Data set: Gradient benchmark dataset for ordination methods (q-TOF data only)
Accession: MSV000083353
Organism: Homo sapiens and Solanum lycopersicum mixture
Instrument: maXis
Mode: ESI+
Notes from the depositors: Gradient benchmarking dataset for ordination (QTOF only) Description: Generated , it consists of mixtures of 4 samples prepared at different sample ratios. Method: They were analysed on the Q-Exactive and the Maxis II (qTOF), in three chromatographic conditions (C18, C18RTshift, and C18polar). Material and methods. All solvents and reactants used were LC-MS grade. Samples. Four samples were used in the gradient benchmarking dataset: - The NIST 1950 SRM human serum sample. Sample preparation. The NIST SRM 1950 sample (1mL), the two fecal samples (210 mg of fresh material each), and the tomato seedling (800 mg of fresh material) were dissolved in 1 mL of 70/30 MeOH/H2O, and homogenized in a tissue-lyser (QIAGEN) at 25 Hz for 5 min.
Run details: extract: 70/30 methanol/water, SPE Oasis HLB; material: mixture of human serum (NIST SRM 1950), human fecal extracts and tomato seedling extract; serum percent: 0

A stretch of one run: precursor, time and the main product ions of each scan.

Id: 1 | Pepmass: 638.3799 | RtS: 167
#m/z|height
602.021|6
569.310|3
525.298|4
393.208|6
283.176|4
277.102|3
265.168|4
221.136|12
178.113|5
177.111|56
175.095|6
166.089|3
144.075|10
134.087|8
133.085|100
131.068|7
124.078|9
117.092|6
113.059|7
102.067|9
89.058|34
87.043|11

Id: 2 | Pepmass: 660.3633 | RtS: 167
#m/z|height
660.370|100
658.703|8
658.372|18
658.034|8
657.371|8
569.314|6
481.268|5
437.233|8
287.146|6
283.173|9
243.122|6
232.130|7
221.140|20
210.118|9
188.102|26
177.113|45
175.097|7
166.090|20
144.076|13
133.086|52
102.067|9
89.057|7

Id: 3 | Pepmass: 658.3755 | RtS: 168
#m/z|height
658.369|18
595.328|7
525.286|10
507.283|7
437.234|7
393.208|8
349.189|9
287.146|8
283.176|9
232.130|14
221.139|27
210.118|9
199.122|7
188.102|28
177.112|58
166.090|19
146.093|11
144.077|39
133.085|100
124.079|11
102.067|11
89.057|15

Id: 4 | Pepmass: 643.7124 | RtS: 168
#m/z|height
613.335|9
602.023|12
525.284|8
481.269|9
437.230|8
435.221|7
393.206|9
349.185|9
309.197|6
283.133|6
265.160|10
221.141|18
210.116|6
199.094|14
188.104|16
177.111|53
166.091|14
146.092|12
144.077|11
134.090|10
133.085|100
89.059|17

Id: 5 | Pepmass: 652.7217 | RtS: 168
#m/z|height
481.270|5
437.241|6
381.171|5
369.123|5
363.151|5
309.193|5
295.143|5
232.130|9
221.143|19
199.094|6
177.112|41
167.087|5
144.077|11
134.090|11
133.085|100
131.070|12
124.080|11
117.090|8
102.069|12
90.064|5
89.057|32
87.038|6

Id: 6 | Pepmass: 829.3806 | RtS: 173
#m/z|height
829.392|20
724.355|3
723.348|6
474.198|4
357.197|2
356.200|12
339.187|4
338.187|15
312.211|5
311.191|4
310.191|9
299.139|2
293.128|5
251.158|14
250.155|100
146.059|8
120.081|5

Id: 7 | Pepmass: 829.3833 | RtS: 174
#m/z|height
829.390|12
724.360|2
723.351|3
474.204|3
356.197|13
339.192|3
338.187|11
312.206|4
310.191|9
293.126|6
282.112|4
251.159|14
250.155|100
225.103|2
222.158|4
194.141|2
146.062|3
137.067|4
120.080|4

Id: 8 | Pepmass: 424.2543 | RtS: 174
#m/z|height
339.084|5
302.190|12
301.189|20
300.183|100
299.176|10
299.131|5
286.165|6
285.163|31
277.101|5
256.158|6
255.152|6
255.121|5
251.076|6
241.170|9
228.070|5
226.140|5
225.132|7
217.049|5
202.108|5
192.104|5
161.132|7
121.064|6

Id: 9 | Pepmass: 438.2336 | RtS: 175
#m/z|height
435.363|6
417.362|10
399.341|6
373.183|4
339.216|5
309.188|3
292.177|6
291.170|20
277.135|4
255.146|4
249.151|4
213.164|5
185.064|4
177.053|4
166.083|7
165.050|4
160.115|4
155.072|4
146.102|4
134.063|3
131.070|11
130.064|100

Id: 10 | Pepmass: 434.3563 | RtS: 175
#m/z|height
432.344|5
418.364|6
417.354|23
416.351|100
415.345|30
414.337|80
399.360|5
398.343|30
396.329|6
274.225|5
273.218|19
255.215|12
185.133|5
161.133|15
159.112|6
150.127|7
147.118|11
137.059|6
130.063|6
126.126|8
112.073|11
107.080|5

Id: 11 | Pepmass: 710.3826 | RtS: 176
#m/z|height
708.375|29
690.218|9
587.315|15
586.308|32
585.306|100
585.219|10
584.300|23
541.316|8
511.273|17
461.221|14
460.218|47
459.223|24
458.235|8
343.168|8
293.131|43
283.144|10
259.184|9
251.095|9
237.111|8
137.060|11
131.086|9
126.088|8

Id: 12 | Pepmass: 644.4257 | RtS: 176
#m/z|height
644.424|100
627.424|13
626.423|23
609.407|4
608.412|9
602.019|3
546.351|5
528.338|5
511.327|3
510.333|6
493.327|5
492.326|10
478.229|3
337.250|7
255.155|6
254.153|20
208.143|4
159.095|3
156.077|35
137.059|3
110.072|3
100.072|5
